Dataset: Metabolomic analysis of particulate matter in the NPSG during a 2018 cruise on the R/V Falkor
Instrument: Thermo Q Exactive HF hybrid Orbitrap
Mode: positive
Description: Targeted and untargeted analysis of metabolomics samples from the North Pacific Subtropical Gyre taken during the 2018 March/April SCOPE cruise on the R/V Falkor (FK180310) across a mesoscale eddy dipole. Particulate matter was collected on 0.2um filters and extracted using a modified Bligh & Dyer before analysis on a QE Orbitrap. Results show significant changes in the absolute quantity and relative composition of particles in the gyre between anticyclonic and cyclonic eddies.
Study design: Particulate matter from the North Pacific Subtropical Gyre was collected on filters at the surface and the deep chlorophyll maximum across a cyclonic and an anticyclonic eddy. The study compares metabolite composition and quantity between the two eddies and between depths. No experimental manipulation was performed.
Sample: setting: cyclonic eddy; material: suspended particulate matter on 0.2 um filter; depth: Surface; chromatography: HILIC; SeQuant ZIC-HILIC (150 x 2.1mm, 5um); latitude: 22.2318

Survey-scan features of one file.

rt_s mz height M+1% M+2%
827 98.072 3.0e5 - -
827 126.066 2.9e5 - -
827 127.087 2.9e5 - -
827 128.082 2.8e5 - -
827 131.082 2.6e5 - -
827 140.082 2.2e5 - -
827 69.045 2.1e5 - -
827 64.017 2.1e5 - -
827 281.920 2.0e5 - -
827 117.103 1.9e5 - -
827 105.066 1.9e5 - -
827 103.051 1.8e5 - -
827 111.056 1.7e5 - -
827 122.072 1.6e5 - -
827 233.915 1.2e5 - -
827 147.077 1.1e5 - -
827 152.082 1.0e5 - -
827 112.051 9.7e4 - -
827 146.081 8.7e4 - -
827 90.092 8.5e4 - -
827 201.963 7.9e4 - -
827 166.098 7.7e4 - -
827 84.045 7.2e4 - -
827 165.114 7.0e4 - -
827 169.134 6.1e4 - -
827 258.134 5.8e4 - -
827 309.041 5.4e4 - -
827 90.056 4.8e4 - -
828 179.107 2.1e5 - -
828 181.122 1.8e5 - -
828 316.212 5.1e4 - -
828 315.180 4.9e4 - -
828 350.181 4.9e4 - -
828 220.118 4.8e4 - -
828 332.170 4.2e4 - -
828 166.144 4.2e4 - -
828 304.978 4.1e4 - -
829 290.160 1.8e5 - -
829 187.097 8.5e4 - -
829 285.170 8.2e4 - -
829 261.134 6.0e4 - -
829 346.223 5.3e4 - -
829 334.222 4.6e4 - -
829 313.144 4.4e4 - -
829 313.165 4.4e4 - -
829 184.105 4.2e4 - -
829 295.191 4.1e4 - -
829 286.001 3.8e4 - -
830 143.107 4.8e4 - -
830 136.076 4.1e4 - -
831 141.007 1.0e5 - -
831 147.117 4.8e4 - -
831 228.160 3.6e4 - -
832 195.025 7.9e4 - -
832 232.155 7.5e4 - -
832 143.070 5.5e4 - -
832 210.113 5.0e4 - -
832 167.143 4.5e4 - -
832 232.119 4.4e4 - -
832 421.902 4.2e4 - -
832 436.254 4.1e4 - -
832 304.212 4.0e4 - -
832 390.212 4.0e4 - -
832 177.055 3.7e4 - -
833 171.102 2.3e5 - -
833 215.128 1.4e5 - -
833 269.035 1.3e5 - -
833 228.196 1.2e5 - -
833 95.050 9.4e4 - -
833 129.091 8.2e4 - -
833 350.217 7.8e4 - -
833 290.196 6.4e4 - -
833 173.081 6.2e4 - -
833 285.030 6.0e4 - -
833 310.310 5.2e4 - -
833 394.244 4.6e4 - -
833 406.244 4.5e4 - -
833 138.028 4.4e4 - -
833 338.217 4.2e4 - -
833 401.870 4.2e4 - -
833 140.107 4.1e4 - -
833 221.117 3.9e4 - -
833 272.149 3.7e4 - -
833 418.244 3.7e4 - -
834 136.105 5.2e4 - -
834 232.191 4.6e4 - -
834 167.154 4.4e4 - -
834 366.212 4.2e4 - -
834 203.092 4.2e4 - -
834 227.212 4.0e4 - -
835 125.020 3.9e4 - -
836 264.181 4.0e4 - -
836 336.326 3.6e4 - -
837 303.902 5.7e4 - -
837 344.916 5.2e4 - -
837 266.160 4.6e4 - -
837 207.102 4.6e4 - -
838 364.197 5.4e4 - -
838 442.884 4.7e4 - -
841 202.108 3.7e4 - -
842 173.117 4.6e4 - -
842 436.254 3.7e4 - -
842 205.155 4.9e4 - -
843 89.072 3.3e5 - -
843 126.103 3.0e5 - -
843 142.939 2.9e5 - -
843 130.098 2.8e5 - -
843 103.087 2.6e5 - -
843 120.973 2.0e5 - -
843 164.921 1.9e5 - -
843 102.067 1.7e5 - -
843 131.082 1.6e5 - -
843 128.082 1.6e5 - -
843 112.087 1.2e5 - -
843 115.123 7.0e4 - -
843 105.066 6.8e4 - -
843 240.957 4.2e4 - -
843 153.102 3.7e4 - -
844 166.071 8.3e4 - -
844 165.051 7.1e4 - -
844 154.123 4.1e4 - -
845 184.030 9.3e4 - -
845 75.100 3.9e4 - -
845 352.233 3.8e4 - -
846 224.128 4.2e4 - -
846 201.963 3.9e4 - -
846 297.049 3.8e4 - -
846 160.013 3.8e4 - -
847 125.045 1.4e5 - -
849 282.970 1.0e5 - -
852 103.087 3.2e5 - -
852 142.939 2.9e5 - -
852 97.077 2.9e5 - -
852 89.072 2.9e5 - -
852 120.973 2.8e5 - -
852 98.072 2.8e5 - -
852 101.071 2.7e5 - -
852 128.082 2.1e5 - -
852 113.071 1.8e5 - -
852 112.087 1.7e5 - -
852 85.077 1.7e5 - -
852 140.082 1.7e5 - -
852 131.082 1.5e5 - -
852 117.103 1.5e5 - -
852 223.945 1.5e5 - -
852 88.051 5.2e4 - -
852 100.040 5.1e4 - -
855 89.072 2.4e5 - -
855 101.071 2.4e5 - -
856 105.954 4.0e4 - -
857 189.160 1.7e5 - -
857 360.202 4.1e4 - -
858 143.004 4.5e4 - -
859 241.943 7.0e4 - -
860 352.197 5.1e4 - -
860 256.264 4.9e4 - -
861 94.546 1.9e5 - -
861 63.064 1.0e5 - -
862 160.097 3.9e4 - -
863 275.149 4.3e4 - -
865 153.128 5.1e4 - -
865 420.259 4.6e4 - -
865 241.155 4.3e4 - -
865 83.086 4.0e4 - -
865 178.123 3.9e4 - -
866 183.138 5.4e4 - -
866 382.244 5.1e4 - -
866 175.112 3.7e4 - -
867 95.050 8.2e4 - -
867 281.936 4.8e4 - -
867 184.105 4.1e4 - -
867 340.960 3.7e4 - -
869 165.114 4.3e4 - -
869 236.149 3.9e4 - -
873 308.091 5.2e4 - -
873 125.020 4.0e4 - -
873 222.149 3.8e4 - -
874 133.097 6.9e4 - -
874 151.148 6.5e4 - -
874 85.065 5.3e4 - -
874 228.159 3.7e4 - -
875 227.212 4.6e4 - -
875 279.159 4.2e4 - -
876 186.944 1.6e5 - -
878 167.068 5.5e4 - -
880 294.191 4.8e4 - -
880 352.233 3.6e4 - -
881 224.128 3.8e4 - -
883 108.081 3.9e4 - -
883 199.181 3.9e4 - -
883 287.149 3.7e4 - -
884 149.060 5.1e4 - -
885 110.105 3.6e4 - -
886 149.133 4.4e4 - -
886 325.201 4.1e4 - -
886 313.165 3.7e4 - -
887 169.050 1.1e5 - -
887 95.050 9.7e4 - -
887 324.202 8.6e4 - -
887 185.154 4.1e4 - -
888 202.108 3.7e4 - -
891 95.050 8.0e4 - -
891 165.064 7.2e4 - -
891 280.176 4.1e4 - -
892 164.921 4.1e4 - -
892 240.909 4.0e4 - -
893 216.123 3.6e4 - -
893 114.956 4.0e4 - -
894 130.159 5.0e4 - -
894 187.144 4.2e4 - -
894 228.131 4.1e4 - -
898 95.050 8.3e4 - -
899 62.982 3.4e5 - -
899 126.103 3.2e5 - -
899 120.973 2.8e5 - -
899 103.087 1.9e5 - -
899 109.076 1.6e5 - -
899 113.071 1.4e5 - -
899 140.082 1.4e5 - -
899 138.055 1.3e5 - -
899 95.061 1.1e5 - -
899 131.118 1.0e5 - -
899 139.087 5.6e4 - -
899 165.114 5.1e4 - -
899 97.040 5.0e4 - -
901 147.081 3.6e4 - -
902 287.149 4.0e4 - -
902 336.326 3.7e4 - -
905 83.086 3.8e4 - -
908 259.118 3.9e4 - -
911 95.050 7.1e4 - -
911 277.199 4.1e4 - -
912 94.547 1.9e5 - -
914 128.954 3.3e5 - -
915 95.050 7.4e4 - -
919 89.060 7.1e4 - -
919 147.984 5.7e4 - -
920 124.038 1.1e5 - -
920 90.056 4.0e4 - -
920 337.205 3.9e4 - -
920 196.097 3.7e4 - -
924 165.064 4.9e4 - -
931 103.051 3.7e4 - -
934 143.030 8.2e4 - -
935 352.233 4.6e4 - -
935 279.159 4.0e4 - -
935 222.149 3.7e4 - -
940 125.020 5.2e4 - -
940 436.254 4.0e4 - -
940 264.181 3.8e4 - -
946 94.546 1.8e5 - -
946 117.103 4.0e4 - -
948 186.944 1.9e5 - -
948 126.103 1.2e5 - -
948 131.082 4.3e4 - -
948 136.087 4.0e4 - -
949 179.074 8.0e4 - -
949 374.217 4.3e4 - -
949 303.959 3.8e4 - -
950 170.570 8.5e4 - -
950 95.050 8.1e4 - -
952 277.111 5.6e4 - -
954 131.107 3.6e4 - -
955 269.011 1.2e5 - -
956 420.259 4.5e4 - -
960 167.154 3.9e4 - -
961 228.123 4.0e4 - -
962 88.051 3.9e4 - -
962 325.202 3.6e4 - -
966 95.050 7.6e4 - -
968 186.944 1.9e5 - -
968 131.082 4.4e4 - -
968 128.082 4.0e4 - -
968 316.212 3.7e4 - -
968 103.051 3.7e4 - -
968 112.087 3.6e4 - -
971 94.546 1.7e5 - -
971 366.213 3.8e4 - -
972 149.023 2.4e5 - -
972 227.212 4.2e4 - -
972 136.076 3.9e4 - -
975 126.041 1.2e5 - -
979 147.113 1.8e5 - -
983 97.077 3.3e5 - -
983 112.087 3.2e5 - -
983 85.077 3.2e5 - -
983 115.087 3.1e5 - -
983 126.066 2.8e5 - -
983 113.071 2.8e5 - -
983 140.082 2.8e5 - -
983 130.086 2.2e5 - -
983 127.087 2.2e5 - -
983 272.970 2.1e5 - -
983 96.958 2.1e5 - -
983 117.103 2.1e5 - -
983 137.984 1.9e5 - -
983 158.093 1.8e5 - -
983 109.076 1.7e5 - -
983 103.051 1.2e5 - -
983 244.935 9.5e4 - -
983 166.098 7.2e4 - -
983 88.051 6.8e4 - -
983 84.081 6.5e4 - -
983 165.114 6.3e4 - -
983 178.963 5.7e4 - -
983 138.055 4.8e4 - -
983 84.045 4.7e4 - -
983 114.055 4.0e4 - -
983 222.953 4.0e4 - -
985 94.546 1.7e5 - -
985 233.981 3.8e4 - -
986 167.143 3.7e4 - -
988 95.050 8.4e4 - -
988 199.181 3.7e4 - -
990 128.954 3.1e5 - -
991 314.998 5.9e4 - -
992 138.055 3.7e4 - -
1001 182.032 2.8e5 - -
1001 180.045 2.0e5 - -
1001 201.039 7.1e4 - -
1001 165.064 4.9e4 - -
1001 196.133 3.9e4 - -
1002 191.107 4.0e4 - -
1002 271.008 3.9e4 - -
1004 90.526 4.1e4 - -
1005 311.185 3.6e4 - -
1006 313.165 3.7e4 - -
1007 183.029 2.9e5 - -
1011 279.159 4.0e4 - -
1013 94.546 1.8e5 - -
1015 116.071 2.4e5 - -
1015 219.109 1.4e5 - -
1016 70.066 1.1e5 - -
1016 237.081 6.7e4 - -
1017 130.098 2.6e5 - -
1017 158.093 2.3e5 - -
1017 177.123 7.3e4 - -
1019 176.116 2.6e5 - -
1020 238.115 3.3e5 - -
1020 140.004 1.7e5 - -
1020 197.101 1.2e5 - -
1020 159.016 5.8e4 - -
1020 240.113 4.9e4 - -
1020 410.239 3.8e4 - -
1021 296.106 5.2e4 - -
1022 394.244 3.8e4 - -
1023 254.093 5.0e4 - -
1023 420.259 3.8e4 - -
1024 114.103 5.8e4 - -
1024 256.264 5.0e4 - -
1024 239.117 4.1e4 - -
1024 277.199 3.9e4 - -
1025 227.212 4.2e4 - -
1025 352.233 3.8e4 - -
1025 244.191 3.7e4 - -
1026 127.098 6.8e4 - -
1026 83.536 5.3e4 - -
1026 90.526 4.3e4 - -
1026 198.040 4.0e4 - -
1027 338.218 4.1e4 - -
1027 231.123 4.0e4 - -
1027 96.089 3.8e4 - -
1029 84.012 2.2e5 - -
1030 94.546 1.5e5 - -
1032 220.118 3.8e4 - -
1033 225.149 4.4e4 - -
1033 406.244 4.2e4 - -
1033 167.143 3.9e4 - -
1034 184.105 3.8e4 - -
1034 187.144 3.7e4 - -
1035 233.981 3.8e4 - -
1036 297.049 3.8e4 - -
1036 203.092 3.8e4 - -
1036 199.181 3.7e4 - -
1037 142.002 4.7e4 - -
1037 185.154 3.6e4 - -
1038 257.933 5.5e4 - -
1042 267.977 3.6e4 - -
1044 95.050 9.7e4 - -
1050 232.119 3.8e4 - -
1057 114.956 6.6e4 - -
1061 226.021 6.5e4 - -
1063 94.546 1.7e5 - -
1063 99.532 3.9e4 - -
1064 165.064 4.7e4 - -
1065 214.971 4.0e4 - -
1066 128.954 2.9e5 - -
1066 172.133 6.4e4 - -
1068 94.546 1.6e5 - -
1072 130.098 1.5e5 - -
1072 103.087 1.3e5 - -
1072 126.103 1.1e5 - -
1072 128.082 6.8e4 - -
1072 162.929 5.2e4 - -
1072 117.103 4.8e4 - -
1072 80.980 4.6e4 - -
1072 274.274 4.0e4 - -
1073 95.050 8.0e4 - -
1073 313.000 1.9e5 - -
1074 240.998 5.2e4 - -
